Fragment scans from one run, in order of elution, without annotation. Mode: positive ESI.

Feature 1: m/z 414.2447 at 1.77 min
70.065|16
73.089|7
86.098|6
87.102|7
116.076|7
130.049|12
140.103|7
143.118|7
147.079|31
155.082|12
171.122|8
183.150|5
185.122|6
186.077|8
187.113|6
213.123|43
214.135|11
225.123|8
227.100|17
244.131|100
245.129|19
255.156|5
256.134|5
283.119|5
284.171|8
288.095|5
291.176|6
335.117|7

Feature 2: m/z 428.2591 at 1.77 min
86.100|11
107.046|5
115.092|5
126.064|5
130.052|4
147.078|25
157.134|9
183.148|10
183.227|5
185.096|10
197.134|8
199.114|14
210.173|5
212.100|8
213.116|5
216.116|5
217.120|21
227.108|13
233.066|9
236.158|6
244.132|100
245.136|7
257.135|5
264.122|5
301.125|5
314.171|6
323.206|4
379.197|6

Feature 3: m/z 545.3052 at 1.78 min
70.069|16
119.081|8
169.140|11
178.053|12
181.096|8
184.108|17
187.096|8
195.095|11
199.103|11
200.186|8
203.106|19
212.109|14
214.098|13
215.141|99
216.153|8
217.095|16
230.114|100
231.126|14
242.125|9
244.121|8
252.099|11
269.128|11
272.169|12
311.139|8
316.188|39
325.134|10
331.156|16
332.148|9

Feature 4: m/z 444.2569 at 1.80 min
70.067|4
86.099|8
130.050|7
147.079|23
148.083|3
173.129|27
185.169|8
213.090|10
227.107|7
230.116|43
231.116|9
244.132|100
245.138|8

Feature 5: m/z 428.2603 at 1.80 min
85.033|3
101.071|4
110.074|3
130.050|14
140.066|4
147.077|44
157.133|12
158.138|3
167.119|3
180.084|3
183.150|3
191.084|4
199.105|9
211.145|5
217.117|10
225.130|3
227.103|9
229.125|5
244.132|100
245.132|10
255.146|3
289.179|4
299.039|3
313.156|3

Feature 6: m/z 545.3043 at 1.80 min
101.065|4
119.082|16
140.075|7
171.115|7
177.068|5
178.048|4
195.078|9
200.114|6
202.114|7
203.108|9
212.104|5
213.091|9
215.141|100
216.140|5
217.137|5
226.131|6
230.117|70
231.121|7
241.148|6
267.114|6
269.126|5
285.159|6
286.146|5
287.137|7
298.176|12
316.190|13
331.164|36
332.160|7

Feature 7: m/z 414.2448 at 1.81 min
70.067|18
84.048|5
86.100|5
113.077|4
116.071|9
130.053|24
138.036|5
142.004|6
143.117|8
147.078|59
155.084|8
171.116|8
173.096|5
181.094|5
188.065|5
197.127|5
211.145|5
213.125|48
214.128|14
215.133|7
227.106|6
235.111|5
236.090|5
244.132|100
245.139|12
253.114|5
286.184|6
337.174|5

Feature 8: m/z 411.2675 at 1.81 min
70.066|11
86.094|5
116.072|10
117.077|10
130.053|6
147.077|22
171.148|8
188.074|8
195.052|7
199.145|6
203.101|5
212.100|5
213.127|100
214.122|11
215.144|6
219.120|6
227.105|16
233.125|5
244.128|40
245.115|17
246.125|5
256.135|6
261.137|6
275.101|5
285.990|5
296.059|7
298.675|6
306.112|6

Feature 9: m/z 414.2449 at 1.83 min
86.102|6
115.092|3
130.055|5
131.058|5
143.117|4
147.078|40
171.156|4
213.126|23
214.131|4
226.129|4
227.107|23
230.114|4
244.132|100
245.135|13

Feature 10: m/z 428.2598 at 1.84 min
70.067|9
86.099|5
101.071|8
116.072|6
130.051|4
141.147|4
142.125|5
147.078|31
148.081|5
157.129|13
162.049|5
173.129|4
181.081|6
183.150|11
185.136|4
214.138|5
215.132|5
217.120|10
222.102|4
222.254|4
227.110|8
228.102|4
244.132|100
245.136|10
314.175|14
315.181|10
335.153|5
368.170|6

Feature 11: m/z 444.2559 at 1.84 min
70.063|8
72.085|10
86.094|22
102.054|18
112.076|8
116.069|14
147.079|58
169.138|14
173.127|22
188.065|10
197.128|20
198.131|9
201.130|9
213.090|31
215.137|15
226.121|9
227.103|17
230.114|98
231.102|23
237.139|8
244.130|100
245.135|26
251.080|8
321.216|9
330.710|9
331.162|25
338.651|9
438.177|9

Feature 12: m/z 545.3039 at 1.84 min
102.054|6
119.082|13
140.073|9
169.133|8
171.118|7
181.102|10
184.161|6
195.081|12
199.108|14
212.099|7
213.094|11
214.092|6
215.140|77
216.145|11
227.109|9
230.117|100
235.101|6
244.129|27
252.102|7
276.117|6
287.152|6
292.124|9
298.177|11
313.159|7
316.187|26
331.169|12
332.158|8
358.221|8

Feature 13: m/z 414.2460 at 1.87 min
70.068|11
84.048|4
86.095|10
116.070|3
130.052|14
143.119|9
147.078|41
213.126|20
214.128|3
227.107|13
244.132|100
245.133|5

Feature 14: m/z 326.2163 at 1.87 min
70.067|6
86.097|11
116.071|26
119.078|6
120.047|6
128.104|5
137.012|6
146.027|14
147.115|7
152.065|6
162.081|6
170.098|5
172.041|5
180.056|6
181.105|11
183.152|6
200.105|6
205.095|7
212.072|6
213.125|100
214.127|26
215.144|12
226.157|6
227.107|6
229.148|8
244.956|6
310.320|6
311.106|8

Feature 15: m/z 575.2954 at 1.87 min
70.064|19
120.083|39
147.076|8
168.125|7
187.103|24
188.117|12
195.113|11
197.131|10
198.122|13
216.094|11
217.132|56
226.120|51
234.121|8
244.132|20
245.128|38
246.129|16
314.138|10
317.116|7
323.163|17
331.166|43
332.166|29
342.164|10
377.177|7
392.178|8
410.192|8
428.215|100
429.219|28
558.641|8

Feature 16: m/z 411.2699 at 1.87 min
70.067|9
84.083|4
86.094|6
116.074|5
130.056|10
143.118|8
147.075|17
171.149|14
213.124|100
214.128|7
227.107|6
229.158|4
244.131|71
245.124|4

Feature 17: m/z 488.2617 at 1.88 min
70.064|17
120.082|23
136.077|6
147.078|16
151.123|7
181.097|8
182.050|24
184.156|8
198.124|9
217.135|50
218.146|6
226.127|7
229.152|50
240.102|9
244.130|100
245.131|32
246.140|12
261.126|19
263.073|9
280.241|7
324.156|12
341.185|82
342.186|10
344.186|6
346.140|7
356.149|8
373.160|6
374.162|6

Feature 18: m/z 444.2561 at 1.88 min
70.066|15
84.042|7
86.100|7
125.114|6
130.054|22
140.141|7
147.078|35
169.127|7
173.130|26
183.081|7
185.170|25
195.087|7
199.102|7
203.100|11
213.093|14
215.133|9
227.099|19
229.144|18
230.118|27
231.098|69
232.139|8
244.131|100
245.126|17
262.127|12
264.132|7
316.175|8
358.197|7
370.215|6

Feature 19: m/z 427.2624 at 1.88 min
70.065|34
116.079|9
156.076|8
169.135|7
171.156|7
180.075|7
183.151|33
187.115|8
195.114|9
197.126|8
199.090|7
209.112|8
211.145|17
212.149|10
215.136|13
217.118|99
218.120|21
241.081|7
244.143|10
245.126|14
253.154|7
269.160|7
270.146|7
309.209|7
314.171|100
315.184|14
352.011|9
359.170|8

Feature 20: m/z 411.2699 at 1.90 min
70.066|6
72.084|7
116.071|11
147.073|6
171.150|12
213.125|100
214.128|10
244.133|4

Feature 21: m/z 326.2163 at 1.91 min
70.064|9
84.072|4
98.060|6
110.074|9
114.102|4
116.072|13
117.080|5
126.056|4
127.096|4
129.102|4
143.160|4
146.023|5
172.049|10
183.151|6
185.104|5
190.034|4
205.039|6
211.137|4
212.146|4
213.125|100
214.131|11
215.137|5
222.006|4
226.109|4
227.078|6
276.179|4
316.129|4
321.181|4

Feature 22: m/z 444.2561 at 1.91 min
70.064|4
71.071|5
84.083|4
86.100|4
147.080|38
148.075|9
152.033|5
154.084|4
165.056|5
166.065|4
169.131|7
173.132|18
185.087|6
185.164|16
212.103|5
215.146|8
226.126|6
227.103|22
230.118|9
231.099|16
232.090|5
233.111|6
244.133|100
245.126|13
248.138|4
250.070|4
328.156|6
344.126|5

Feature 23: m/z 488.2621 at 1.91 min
70.065|12
102.050|5
120.085|16
130.052|8
147.082|21
181.098|6
182.046|30
183.153|5
184.177|4
195.116|6
209.096|5
211.141|5
216.143|6
217.133|39
218.142|6
227.104|10
229.157|100
240.109|6
244.132|72
245.128|33
246.044|7
246.131|5
262.209|4
263.073|5
275.132|4
324.153|4
341.184|41
342.185|7

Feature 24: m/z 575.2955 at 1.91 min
70.064|23
101.071|8
120.084|52
126.056|9
129.109|9
187.101|11
188.108|14
195.109|12
198.127|17
216.091|11
217.130|100
218.140|18
226.119|67
229.157|12
234.120|10
244.132|31
245.128|24
295.179|12
313.166|10
315.173|9
317.115|9
327.183|8
331.166|77
332.159|13
341.177|9
411.175|9
428.214|86
429.210|12

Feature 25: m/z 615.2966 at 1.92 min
129.102|19
133.038|5
150.060|11
164.034|4
181.098|4
188.117|4
195.109|5
209.097|15
213.122|10
215.142|5
240.133|12
244.127|9
247.113|100
248.117|18
249.104|6
268.135|4
286.135|5
305.109|4
340.135|4
351.168|8
353.177|4
369.182|10
370.187|5
376.180|9
402.724|5
466.230|8
484.237|4
613.292|6

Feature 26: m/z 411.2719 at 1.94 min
70.067|6
72.084|5
116.073|14
171.151|10
199.150|3
213.125|100
214.129|12

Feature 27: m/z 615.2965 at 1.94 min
129.103|14
181.100|6
195.116|4
209.092|9
222.125|8
240.137|12
241.135|4
244.131|3
247.114|100
248.117|8
286.145|4
351.168|7
358.153|3
369.180|18
466.235|3

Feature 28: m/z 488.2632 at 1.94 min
70.059|7
84.042|13
116.031|7
120.085|24
129.067|13
147.108|12
165.138|8
171.077|13
181.099|7
182.046|7
199.110|14
203.109|9
210.103|10
215.145|10
217.136|66
218.137|17
226.147|9
227.112|10
229.160|60
230.153|22
241.081|8
244.132|69
245.130|33
261.126|11
263.066|11
341.184|100
342.186|15
343.188|8

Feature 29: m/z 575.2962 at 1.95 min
98.057|9
115.092|17
120.083|52
170.131|9
187.112|9
198.131|11
199.069|9
213.126|24
216.099|20
217.133|80
218.133|14
226.123|32
234.109|24
244.134|26
245.130|55
257.135|15
314.132|21
323.184|21
331.165|53
333.159|9
342.186|15
348.682|9
357.179|9
359.202|9
398.731|9
428.215|100
429.215|34
470.238|11

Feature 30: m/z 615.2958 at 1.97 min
70.065|6
102.054|4
129.104|13
150.059|8
181.101|8
195.108|6
201.107|3
209.096|7
222.124|13
229.157|11
230.115|4
240.135|18
247.113|100
248.114|11
249.112|7
258.117|5
286.145|5
323.176|5
333.154|3
341.191|3
351.168|9
358.145|5
369.176|21
370.173|5
376.168|4
386.165|5
466.235|5
615.292|12

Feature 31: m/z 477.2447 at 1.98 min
70.070|9
98.057|6
101.078|6
111.059|7
114.062|6
150.058|9
151.059|28
157.100|28
158.121|6
167.082|6
168.070|32
186.068|6
187.096|6
197.122|5
211.136|6
214.053|25
215.062|6
217.115|17
229.156|100
230.157|13
234.125|6
249.091|25
255.095|8
260.118|7
323.206|6
337.115|6
378.129|20
463.413|7

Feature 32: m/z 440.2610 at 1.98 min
70.070|11
139.087|8
155.095|9
167.080|10
169.143|14
173.129|10
183.155|22
184.119|14
195.076|58
196.063|36
201.088|9
211.146|58
212.105|100
213.098|28
229.155|47
230.118|33
254.128|10
273.106|9
284.160|9
286.162|10
297.178|11
300.163|12
308.156|14
310.144|16
325.190|16
326.208|23
327.164|29
343.197|14

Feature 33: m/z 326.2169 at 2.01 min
70.066|18
86.097|12
98.062|8
114.096|6
116.072|31
172.043|3
183.152|9
185.165|12
190.035|8
213.125|100
214.131|11
215.135|10
229.147|3
276.179|4

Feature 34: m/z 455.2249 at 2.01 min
70.068|6
167.086|11
169.137|9
181.095|5
195.076|10
209.096|4
213.088|17
215.141|100
216.143|16
241.086|7
245.120|6
292.123|5

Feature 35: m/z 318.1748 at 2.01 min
70.065|12
84.081|11
116.072|9
120.086|14
130.064|5
135.094|7
147.114|7
151.084|11
153.105|28
154.107|5
158.057|9
160.076|19
166.114|5
173.129|6
181.103|24
194.082|6
203.120|10
217.129|9
226.154|6
227.119|45
228.120|12
229.156|9
244.166|30
255.112|11
260.117|6
283.118|5
300.173|100
304.163|5

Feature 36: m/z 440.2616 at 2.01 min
70.064|8
84.083|5
86.100|7
125.076|7
167.083|19
171.080|7
183.148|22
184.106|13
195.078|10
196.063|26
211.146|46
212.106|100
213.092|26
214.124|9
215.090|6
227.117|5
229.156|16
230.121|19
244.164|10
267.140|7
286.161|6
309.144|5
310.148|9
311.139|5
325.191|11
326.205|20
327.169|24
376.161|5

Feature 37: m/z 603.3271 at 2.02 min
116.072|5
129.065|4
147.079|5
169.133|13
197.129|15
198.134|4
215.137|5
227.103|6
233.132|6
244.131|100
245.129|14
261.130|3
298.200|5
326.160|4
360.192|3
407.184|9
408.200|4
603.325|8

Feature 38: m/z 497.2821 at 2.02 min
70.061|6
93.041|7
115.092|6
126.056|7
127.089|15
155.083|67
156.076|6
166.049|7
172.082|5
173.112|6
181.102|10
213.088|17
215.133|12
222.158|5
226.121|10
230.114|100
231.112|13
240.171|7
258.106|8
268.166|8
277.112|5
334.137|6
373.165|9
376.174|7
388.198|7
409.841|5
455.175|5
493.170|7

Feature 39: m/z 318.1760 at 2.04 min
70.065|13
84.083|30
111.087|6
120.082|33
125.074|25
131.067|9
136.073|11
147.114|11
148.114|12
153.101|16
154.071|9
159.094|7
173.125|12
181.098|25
185.104|7
200.077|7
201.143|6
203.121|9
217.125|9
226.153|17
227.119|69
228.115|7
244.169|38
255.117|28
272.139|8
283.154|18
300.170|100
301.175|20

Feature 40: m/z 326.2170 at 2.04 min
70.067|14
86.097|11
98.063|5
114.085|4
115.092|3
116.073|31
167.116|4
169.135|9
172.040|7
180.050|3
180.115|9
183.150|40
184.157|6
185.166|21
190.030|6
199.101|5
207.101|5
208.108|5
211.144|5
213.125|100
214.128|5
215.140|10
227.059|3
228.126|3
229.154|16
276.168|4
285.160|4
322.182|9

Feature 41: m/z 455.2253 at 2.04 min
70.064|24
71.068|9
101.071|7
118.092|8
152.073|7
155.090|7
167.085|13
169.140|9
181.100|32
183.145|14
185.162|7
194.055|8
195.075|15
197.131|13
211.061|7
211.149|25
213.094|12
215.141|100
216.143|29
223.062|7
225.075|7
226.121|14
245.122|21
258.147|7
269.128|9
281.116|7
282.122|7
352.214|7

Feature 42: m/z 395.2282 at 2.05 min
70.067|14
110.074|88
111.073|7
120.082|23
129.065|12
133.064|7
155.096|31
165.056|7
166.058|10
199.117|10
208.102|7
217.117|41
218.100|8
220.114|9
229.148|7
245.111|12
248.111|10
249.104|33
250.106|8
261.147|7
266.125|100
294.186|9
296.164|10
300.157|7
302.176|9
327.148|12
328.150|18
363.188|7

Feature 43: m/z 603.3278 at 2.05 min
147.079|8
169.137|11
197.129|15
227.102|5
233.126|4
244.131|100
245.134|11
261.127|5
360.194|4
407.195|6
504.243|8

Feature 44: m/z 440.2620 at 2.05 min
70.066|16
84.083|21
87.102|13
98.057|13
120.092|13
167.084|32
169.132|25
181.093|45
183.153|41
184.113|31
185.107|13
196.068|13
197.132|25
211.146|29
212.104|100
213.124|27
215.145|34
228.122|14
229.156|42
230.153|18
244.165|15
255.115|15
286.169|24
300.166|26
326.206|31
327.168|25
329.169|13
346.246|14

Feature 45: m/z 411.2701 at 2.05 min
70.065|19
72.079|4
73.084|4
110.074|6
112.089|4
116.073|5
156.052|4
169.133|7
171.151|10
172.149|7
181.092|15
196.067|4
197.131|7
199.141|5
204.137|4
210.072|5
213.124|100
214.130|10
215.139|10
226.071|5
226.157|4
227.116|4
264.153|4
275.788|7
288.690|4
327.171|4
328.175|4
393.112|4

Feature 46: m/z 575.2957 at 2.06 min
120.083|28
171.097|10
195.114|12
198.118|22
213.140|11
215.123|11
216.139|19
217.128|81
218.137|18
219.147|11
226.115|33
229.148|11
230.118|18
234.111|24
244.131|14
245.129|94
246.134|10
313.155|19
314.134|21
323.171|10
331.162|63
332.153|17
342.190|10
348.111|11
351.915|12
376.193|10
428.217|100
429.216|32

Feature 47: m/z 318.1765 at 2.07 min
70.068|9
84.083|14
102.093|5
120.083|13
125.074|15
129.104|8
130.071|13
132.081|6
136.078|5
147.115|20
151.091|13
153.101|24
154.108|7
173.131|10
181.101|12
199.114|6
203.116|8
217.136|15
218.137|5
226.152|8
227.122|55
244.166|31
254.138|6
255.116|17
282.163|10
300.174|100
301.168|17
310.163|10

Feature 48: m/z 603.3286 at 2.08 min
136.076|5
147.078|12
169.135|12
197.131|17
227.104|5
233.129|7
244.132|100
245.134|11
261.124|6
360.194|6
407.194|9
504.249|5

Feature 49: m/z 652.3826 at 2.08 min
207.100|3
208.109|14
209.097|7
211.146|6
217.120|26
226.122|7
276.172|9
296.162|4
314.175|100
315.177|15
321.196|8
322.182|10
323.182|4
339.206|16
340.208|6
419.233|4
427.259|4
436.256|4
634.360|9
635.362|4

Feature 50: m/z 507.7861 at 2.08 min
70.070|8
110.075|16
155.096|24
159.093|14
181.099|16
191.087|18
199.108|19
208.106|17
209.093|12
213.129|8
217.121|84
218.126|12
226.118|14
235.119|8
237.120|23
246.130|10
266.129|47
272.140|15
302.164|8
314.173|100
315.172|11
327.162|13
345.168|12
346.158|21
363.181|31
446.216|8
473.231|15
474.213|26

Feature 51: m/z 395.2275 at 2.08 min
70.070|22
93.048|10
110.074|100
155.093|60
156.098|13
181.093|9
193.074|9
199.105|31
205.097|10
211.153|11
217.122|55
220.114|10
221.105|11
235.118|23
245.120|16
246.125|11
248.116|13
249.100|40
256.155|9
266.124|91
267.126|35
275.122|11
296.164|15
327.158|14
328.145|10
339.202|16
345.175|17
363.187|10

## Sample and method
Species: Pseudomonas aeruginosa
Instrument: microTOF LC
Extract: ethyl acetate/methanol
Genotype: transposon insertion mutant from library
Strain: PA14
Study: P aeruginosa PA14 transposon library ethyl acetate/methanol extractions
